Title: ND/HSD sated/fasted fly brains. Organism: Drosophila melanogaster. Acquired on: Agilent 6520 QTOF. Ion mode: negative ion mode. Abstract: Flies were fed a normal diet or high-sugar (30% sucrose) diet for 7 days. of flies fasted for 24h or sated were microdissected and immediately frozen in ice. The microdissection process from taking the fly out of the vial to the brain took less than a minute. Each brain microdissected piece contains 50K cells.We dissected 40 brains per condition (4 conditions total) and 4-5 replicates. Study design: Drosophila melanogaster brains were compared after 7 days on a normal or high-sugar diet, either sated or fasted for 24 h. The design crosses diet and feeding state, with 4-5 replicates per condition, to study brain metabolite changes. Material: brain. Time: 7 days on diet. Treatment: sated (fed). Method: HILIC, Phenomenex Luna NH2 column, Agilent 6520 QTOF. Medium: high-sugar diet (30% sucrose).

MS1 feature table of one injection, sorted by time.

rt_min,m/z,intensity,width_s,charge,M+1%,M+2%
11.43,238.885,1.7e3,11,-,-,-
11.43,344.933,1.2e3,11,-,-,-
11.43,344.852,1.2e3,9,-,-,-
11.43,386.847,8.6e2,14,-,-,-
11.43,528.738,8.4e2,14,-,-,-
11.45,362.814,1.6e3,11,-,-,-
11.45,420.776,1.3e3,11,-,-,-
11.45,262.931,1.3e3,11,-,-,-
11.45,368.975,1.2e3,14,-,-,-
11.45,404.804,9.4e2,13,-,-,-
11.45,526.741,9.1e2,13,-,-,-
11.46,410.985,1.9e3,11,-,-,-
11.46,422.774,1.4e3,7,-,-,-
11.46,328.898,1.1e3,15,-,-,-
11.46,402.812,9.0e2,12,-,-,-
11.46,468.777,9.0e2,8,-,-,-
11.46,208.932,7.6e2,16,-,-,-
11.48,200.888,1.8e3,11,-,-,-
11.48,212.021,1.7e3,12,-,-,-
11.48,298.840,1.4e3,6,-,-,-
11.48,240.882,1.3e3,7,-,-,-
11.48,462.766,1.1e3,11,-,-,-
11.48,427.012,1.0e3,11,-,-,-
11.48,426.940,8.7e2,10,-,-,-
11.48,183.003,8.3e2,12,-,-,-
11.48,586.695,7.8e2,7,-,-,-
11.50,222.935,2.6e3,11,-,-,-
11.50,247.035,1.8e3,4,-,-,-
11.50,280.895,1.8e3,10,-,-,-
11.50,520.725,1.1e3,7,-,-,-
11.50,402.806,1.0e3,7,-,-,-
11.50,482.727,8.7e2,8,-,-,-
11.50,306.934,8.1e2,10,-,-,-
11.50,402.899,7.3e2,10,-,-,-
11.50,450.978,7.2e2,13,-,-,-
11.51,181.007,2.3e3,13,-,-,-
11.51,374.768,1.7e3,5,-,-,-
11.51,422.769,1.7e3,10,-,-,-
11.51,296.050,1.5e3,10,-,-,-
11.51,296.843,1.4e3,7,-,-,-
11.51,478.735,1.3e3,8,-,-,-
11.51,282.890,1.3e3,8,-,-,-
11.51,260.843,1.1e3,12,-,-,-
11.51,402.977,1.1e3,7,-,-,-
11.51,596.649,9.9e2,7,-,-,-
11.51,143.022,8.1e2,11,-,-,-
11.51,594.654,7.2e2,5,-,-,-
11.53,362.977,2.1e3,9,-,-,-
11.53,386.940,2.1e3,11,-,-,-
11.53,152.882,2.0e3,6,-,-,-
11.53,320.970,1.8e3,9,-,-,-
11.53,538.690,1.7e3,6,-,-,-
11.53,480.731,1.6e3,9,-,-,-
11.53,414.761,1.4e3,8,-,-,-
11.53,329.967,1.4e3,4,-,-,-
11.53,338.935,1.3e3,4,-,-,-
11.53,318.804,1.2e3,6,-,-,-
11.53,256.926,1.2e3,6,-,-,-
11.53,434.724,1.2e3,7,-,-,-
11.53,320.889,9.5e2,9,-,-,-
11.53,252.831,9.4e2,5,-,-,-
11.53,546.645,8.7e2,6,-,-,-
11.53,96.922,8.5e2,5,-,-,-
11.53,522.723,8.0e2,7,-,-,-
11.53,578.690,7.3e2,7,-,-,-
11.53,636.644,7.2e2,5,-,-,-
11.53,584.695,7.1e2,8,-,-,-
11.53,468.941,7.0e2,11,-,-,-
11.58,152.980,2.6e3,6,-,-,-
11.58,880.026,1.5e3,18,-,-,-
11.60,424.750,1.3e3,7,-,-,-
11.60,588.667,1.1e3,7,-,-,-
11.65,152.937,2.6e3,11,-,-,-
11.65,362.980,2.6e3,21,-,-,-
11.65,345.014,2.3e3,11,-,-,-
11.65,548.640,2.2e3,13,-,-,-
11.65,320.971,1.9e3,15,-,-,-
11.65,328.983,1.9e3,13,-,-,-
11.65,280.895,1.8e3,13,-,-,-
11.65,362.895,1.6e3,12,-,-,-
11.65,530.674,1.6e3,13,-,-,-
11.65,272.006,1.5e3,7,-,-,-
11.65,340.930,1.2e3,17,-,-,-
11.65,410.985,1.1e3,12,-,-,-
11.65,238.885,1.1e3,9,-,-,-
11.65,145.062,9.3e2,11,-,-,-
11.65,656.598,8.6e2,11,-,-,-
11.65,176.044,8.2e2,15,-,-,-
11.65,478.811,7.2e2,11,-,-,-
11.65,99.006,7.1e2,11,-,-,-
11.65,502.847,6.9e2,9,-,-,-
11.66,314.809,2.7e3,13,-,-,-
11.66,550.639,2.5e3,13,-,-,-
11.66,608.595,1.8e3,13,-,-,-
11.66,318.802,1.6e3,15,-,-,-
11.66,414.757,1.6e3,9,-,-,-
11.66,198.970,1.5e3,13,-,-,-
11.66,296.925,1.4e3,20,-,-,-
11.66,474.714,1.4e3,8,-,-,-
11.66,494.677,1.3e3,16,-,-,-
11.66,298.921,1.0e3,20,-,-,-
11.66,666.555,9.8e2,9,-,-,-
11.66,420.774,8.5e2,8,-,-,-
11.66,155.063,8.4e2,29,-,-,-
11.66,416.752,8.3e2,11,-,-,-
11.66,131.046,8.1e2,7,-,-,-
11.66,290.847,7.6e2,9,-,-,-
11.66,115.075,7.1e2,15,-,-,-
11.68,780.483,7.4e2,17,-,-,-
11.68,786.498,6.9e2,19,-,-,-
11.70,532.671,1.4e3,13,-,-,-
11.70,256.929,1.2e3,13,-,-,-
11.70,338.854,1.1e3,13,-,-,-
11.70,604.593,1.1e3,12,-,-,-
11.70,364.894,1.0e3,14,-,-,-
11.70,782.466,9.1e2,7,-,-,-
11.70,468.943,8.9e2,9,-,-,-
11.70,788.464,7.2e2,12,-,-,-
11.70,412.763,7.0e2,12,-,-,-
11.71,424.710,2.0e3,16,-,-,-
11.71,207.068,2.0e3,38,-,-,-
11.71,542.625,1.9e3,19,-,-,-
11.71,552.635,1.6e3,13,-,-,-
11.71,488.681,1.6e3,15,-,-,-
11.71,544.624,1.5e3,18,-,-,-
11.71,272.879,1.2e3,33,-,-,-
11.71,402.973,1.2e3,16,-,-,-
11.71,544.264,1.1e3,9,-,-,-
11.71,316.887,1.1e3,8,-,-,-
11.71,420.852,1.0e3,12,-,-,-
11.71,274.877,1.0e3,23,-,-,-
11.71,340.851,9.6e2,16,-,-,-
11.71,427.016,9.5e2,11,-,-,-
11.71,356.881,7.4e2,9,-,-,-
11.71,310.791,6.8e2,13,-,-,-
11.75,484.667,2.1e3,15,-,-,-
11.75,722.477,1.7e3,9,-,-,-
11.75,252.831,1.5e3,24,-,-,-
11.75,610.594,1.3e3,11,-,-,-
11.75,364.978,1.0e3,19,-,-,-
11.75,780.467,9.6e2,15,-,-,-
11.75,420.937,9.1e2,16,-,-,-
11.75,740.465,9.0e2,8,-,-,-
11.75,246.041,8.0e2,9,-,-,-
11.75,134.914,7.9e2,10,-,-,-
11.75,398.888,7.6e2,13,-,-,-
11.76,248.837,2.2e3,24,-,-,-
11.76,482.669,1.6e3,17,-,-,-
11.76,212.020,1.5e3,24,-,-,-
11.76,602.580,1.2e3,15,-,-,-
11.76,221.997,9.8e2,15,-,-,-
11.76,368.749,9.5e2,18,-,-,-
11.76,778.461,9.2e2,15,-,-,-
11.76,366.751,8.3e2,17,-,-,-
11.76,974.286,7.9e2,9,-,-,-
11.76,592.618,7.3e2,8,-,-,-
11.76,94.979,7.0e2,11,-,-,-
11.78,774.456,1.1e3,11,-,-,-
11.78,313.908,1.0e3,13,-,-,-
11.78,396.893,1.0e3,13,-,-,-
11.78,602.226,7.7e2,14,-,-,-
11.78,788.450,6.9e2,13,-,-,-
11.80,881.363,7.6e2,18,-,-,-
11.80,941.317,6.8e2,24,1,94,-
11.81,723.480,2.5e3,19,2,91,-
11.81,248.972,2.0e3,28,-,-,-
11.81,776.454,1.0e3,14,-,-,-
11.81,724.986,7.4e2,10,-,-,-
11.81,908.344,7.1e2,27,-,-,-
11.83,426.707,1.7e3,20,-,-,-
11.83,546.631,1.1e3,10,-,-,-
11.83,709.473,1.1e3,20,-,-,-
11.83,308.792,1.0e3,26,-,-,-
11.83,824.413,8.9e2,6,-,-,-
11.83,580.237,7.3e2,16,-,-,-
11.85,152.933,1.7e3,21,-,-,-
11.85,971.295,7.8e2,18,-,-,-
11.85,444.984,7.0e2,13,-,-,-
11.85,1000.273,6.9e2,24,1,81,-
11.86,1146.162,7.3e2,22,-,-,-
11.88,649.526,1.3e3,26,-,-,-
11.88,850.387,9.7e2,14,-,-,-
11.88,1034.244,9.2e2,25,-,-,-
11.88,1086.212,7.5e2,25,-,-,-
11.88,739.462,7.5e2,8,-,-,-
11.90,854.379,1.5e3,28,-,-,-
11.90,619.547,1.1e3,20,-,-,-
11.90,636.524,8.3e2,7,-,-,-
11.90,318.886,6.9e2,12,-,-,-
11.91,791.457,1.3e3,24,-,-,-
11.91,883.359,8.0e2,27,-,-,-
11.91,290.846,7.6e2,8,-,-,-
11.93,674.512,1.8e3,26,-,-,-
11.93,1032.248,1.3e3,24,-,-,-
11.93,789.464,1.2e3,26,-,-,-
11.93,292.845,1.1e3,23,-,-,-
11.93,311.910,7.0e2,6,-,-,-
11.95,710.472,2.0e3,23,2,71,-
11.95,968.299,1.6e3,25,-,-,-
11.95,808.401,1.6e3,26,-,-,-
11.95,650.524,1.5e3,20,1,43,-
11.95,795.436,1.3e3,16,-,-,-
11.95,380.912,1.2e3,14,-,-,-
11.95,740.460,1.2e3,19,-,-,-
11.95,802.415,1.1e3,24,1,45,79
11.95,765.444,1.0e3,25,-,-,-
11.95,1002.925,9.9e2,16,-,-,-
11.95,825.400,9.8e2,22,-,-,-
11.95,768.439,9.1e2,20,-,-,-
11.95,578.222,9.1e2,13,-,-,-
11.95,634.519,8.9e2,26,-,-,-
11.95,1088.211,8.2e2,24,-,-,-
11.95,916.334,7.5e2,24,-,-,-
11.95,568.577,7.1e2,14,-,-,-
11.96,257.923,2.6e3,22,-,-,-
11.96,734.467,2.4e3,26,1,42,-
11.96,566.582,2.3e3,21,-,-,-
11.96,276.931,1.9e3,26,-,-,-
11.96,972.292,1.6e3,26,1,31,69
11.96,516.607,1.5e3,23,-,-,-
11.96,1030.249,1.5e3,27,-,-,-
11.96,793.445,1.4e3,26,-,-,-
11.96,912.337,1.4e3,26,1,36,83
11.96,910.337,1.3e3,14,-,-,-
11.96,647.530,1.2e3,18,-,-,-
11.96,450.664,1.0e3,22,-,-,-
11.96,313.906,9.8e2,12,-,-,-
11.96,316.888,9.4e2,15,-,-,-
11.96,826.394,9.3e2,18,-,-,-
11.96,855.375,9.1e2,11,-,-,-
11.96,822.409,8.6e2,24,-,-,-
11.96,1024.261,7.7e2,19,-,-,-
11.96,976.287,7.4e2,25,-,-,-
11.96,268.948,7.3e2,8,-,-,-
11.98,852.383,1.8e3,26,1,60,-
11.98,970.296,1.7e3,27,-,-,-
11.98,329.924,1.4e3,13,-,-,-
11.98,787.469,1.2e3,29,-,-,-
11.98,766.445,1.1e3,19,-,-,-
11.98,132.920,9.9e2,33,-,-,-
11.98,376.100,9.8e2,19,-,-,-
11.98,764.450,9.4e2,23,-,-,-
11.98,767.441,9.3e2,26,-,-,-
11.98,858.371,8.8e2,22,-,-,-
11.98,626.536,8.4e2,11,-,-,-
11.98,589.572,7.1e2,18,-,-,-
12.00,882.359,7.8e2,25,-,-,-
12.01,1028.254,2.0e3,25,-,-,-
12.01,810.397,2.0e3,26,-,-,-
12.01,518.605,1.9e3,20,-,-,-
12.01,636.516,1.2e3,11,-,-,-
12.01,614.557,9.8e2,23,-,-,-
12.01,210.930,9.5e2,10,-,-,-
12.01,974.297,8.2e2,24,1,39,-
12.01,214.836,6.9e2,21,-,-,-
12.03,624.541,2.0e3,22,-,-,-
12.03,508.624,1.5e3,26,-,-,-
12.03,274.792,1.4e3,12,-,-,-
12.03,1026.256,1.3e3,27,-,-,-
12.03,677.504,1.2e3,6,-,-,-
12.03,390.708,1.1e3,21,-,-,-
12.03,632.525,8.1e2,22,-,-,-
12.03,576.208,7.5e2,12,-,-,-
12.05,738.463,2.2e3,26,-,-,-
12.05,800.414,2.0e3,29,-,-,-
12.05,812.394,1.8e3,23,-,-,-
12.05,247.041,1.4e3,10,-,-,-
12.05,679.502,1.3e3,26,-,-,-
12.05,823.400,1.0e3,19,-,-,-
12.05,732.471,1.0e3,27,-,-,-
12.05,462.644,9.9e2,21,-,-,-
12.05,966.302,8.8e2,26,-,-,-
12.05,742.455,7.8e2,14,1,46,-
12.05,261.056,6.9e2,8,-,-,-
12.06,576.563,2.4e3,19,-,-,-
12.06,814.392,1.3e3,24,-,-,-
12.06,332.752,1.2e3,18,-,-,-
12.06,694.478,9.7e2,18,-,-,-
12.06,336.897,9.7e2,18,-,-,-
12.06,282.776,9.1e2,17,-,-,-
12.08,518.251,2.7e3,13,1,31,-
12.08,382.720,2.5e3,24,-,-,-
12.08,232.923,2.0e3,13,-,-,-
12.08,96.922,1.8e3,33,-,-,-
12.08,574.566,1.5e3,18,-,-,-
12.08,520.602,1.5e3,20,-,-,-
12.08,648.528,1.3e3,17,-,-,-
12.08,580.560,9.7e2,26,-,-,-
12.08,522.599,9.4e2,21,-,-,-
12.08,806.400,9.2e2,29,-,-,-
12.08,911.343,9.1e2,26,-,-,-
12.08,824.398,8.9e2,15,-,-,-
12.08,692.480,8.3e2,18,-,-,-
12.08,283.265,8.0e2,11,-,-,-
12.08,598.192,7.1e2,10,-,-,-
12.10,578.562,1.8e3,25,-,-,-
12.10,460.646,1.6e3,22,-,-,-
12.10,458.648,1.2e3,27,-,-,-
12.10,284.774,1.0e3,20,-,-,-
12.10,797.432,7.3e2,9,-,-,-
12.10,440.870,7.0e2,8,-,-,-
12.11,259.920,1.8e3,26,-,-,-
12.11,684.496,1.0e3,16,-,-,-
12.11,646.529,8.0e2,4,-,-,-
12.13,171.137,8.7e2,38,-,-,-
12.14,432.722,2.1e3,7,-,-,-
12.14,146.982,1.9e3,12,-,-,-
12.14,482.672,1.3e3,5,-,-,-
12.14,374.766,1.3e3,6,-,-,-
12.14,318.804,1.3e3,9,-,-,-
12.18,316.806,2.6e3,9,-,-,-
12.18,314.808,2.1e3,7,-,-,-
12.18,171.026,1.9e3,12,-,-,-
12.18,414.756,1.0e3,8,-,-,-
12.18,260.844,1.0e3,9,-,-,-
12.18,724.507,7.6e2,8,-,-,-
12.19,520.763,1.3e3,7,-,-,-
12.19,283.018,1.1e3,9,-,-,-
12.19,340.894,1.1e3,9,-,-,-
12.19,171.180,8.4e2,9,-,-,-
12.21,338.975,2.3e3,9,-,-,-
12.21,296.968,2.0e3,7,-,-,-
12.21,200.931,1.7e3,9,-,-,-
12.21,365.017,1.7e3,9,-,-,-
12.21,446.939,1.3e3,9,-,-,-
12.21,420.815,1.2e3,7,-,-,-
12.21,460.970,1.1e3,9,-,-,-
12.21,420.894,1.1e3,9,-,-,-
12.21,298.885,1.1e3,8,-,-,-
12.21,176.087,1.1e3,9,-,-,-
12.21,296.888,1.0e3,8,-,-,-
12.21,283.306,9.8e2,9,-,-,-
12.21,183.048,9.8e2,7,-,-,-
12.21,646.680,6.9e2,7,-,-,-
12.23,280.893,2.6e3,8,-,-,-
12.23,362.896,2.5e3,8,-,-,-
12.23,152.937,2.2e3,10,-,-,-
12.23,198.891,2.0e3,11,-,-,-
12.23,282.892,1.9e3,8,-,-,-
12.23,306.936,1.6e3,7,-,-,-
12.23,238.885,1.5e3,7,-,-,-
12.23,420.936,1.3e3,8,-,-,-
12.23,338.851,1.2e3,9,-,-,-
12.23,420.775,1.0e3,8,-,-,-
12.24,199.015,2.5e3,9,-,-,-
12.24,550.980,2.2e3,9,-,-,-
12.24,304.900,1.8e3,9,-,-,-
12.24,282.936,1.6e3,9,-,-,-
12.24,484.936,1.5e3,9,-,-,-
12.24,224.978,1.3e3,9,-,-,-
12.24,405.010,1.2e3,9,-,-,-
12.24,486.927,1.1e3,7,-,-,-
12.24,364.854,1.0e3,7,-,-,-
12.24,608.932,9.9e2,7,-,-,-
12.24,95.018,9.6e2,12,-,-,-
12.24,470.066,8.3e2,6,-,-,-
12.24,526.850,8.3e2,7,-,-,-
12.24,176.969,7.3e2,9,-,-,-
12.28,306.980,2.3e3,9,-,-,-
12.28,508.974,2.2e3,9,-,-,-
12.28,551.059,2.2e3,9,-,-,-
12.28,207.112,2.1e3,9,-,-,-
12.28,444.938,2.1e3,9,-,-,-
12.28,246.941,1.9e3,7,-,-,-
12.28,157.164,1.6e3,9,-,-,-
12.28,527.017,1.5e3,9,-,-,-
12.28,259.029,1.3e3,7,-,-,-
12.28,470.981,1.3e3,7,-,-,-
12.28,657.019,1.1e3,7,-,-,-
12.28,99.044,1.1e3,9,-,-,-
12.28,444.852,1.0e3,8,-,-,-
12.28,656.935,9.5e2,11,-,-,-
12.28,201.012,8.0e2,7,-,-,-
12.28,644.836,7.7e2,8,-,-,-
12.29,323.011,1.9e3,9,-,-,-
12.29,706.014,1.9e3,9,-,-,-
12.29,352.902,1.6e3,9,-,-,-
12.29,807.007,1.6e3,9,-,-,-
12.29,320.934,1.4e3,7,-,-,-
12.29,143.061,1.2e3,9,-,-,-
12.29,410.860,1.0e3,9,-,-,-
12.29,288.949,1.0e3,6,-,-,-
12.29,330.029,9.7e2,9,-,-,-
12.29,412.031,9.4e2,7,-,-,-
12.29,136.977,8.4e2,7,-,-,-
12.29,194.982,8.3e2,7,-,-,-
12.29,1000.918,8.3e2,17,-,-,-
12.29,404.847,7.9e2,6,-,-,-
12.29,487.004,7.6e2,7,-,-,-
12.34,426.939,2.6e3,17,-,-,-
12.34,508.944,2.2e3,21,-,-,-
12.34,362.897,2.1e3,16,-,-,-
12.34,198.892,2.0e3,11,-,-,-
12.34,180.928,1.3e3,11,-,-,-
12.34,633.031,9.2e2,10,-,-,-
12.34,264.926,8.7e2,26,-,-,-
12.36,509.015,2.3e3,26,-,-,-
12.36,444.978,2.3e3,20,-,-,-
12.36,94.925,1.9e3,16,-,-,-
12.36,444.899,1.6e3,16,-,-,-
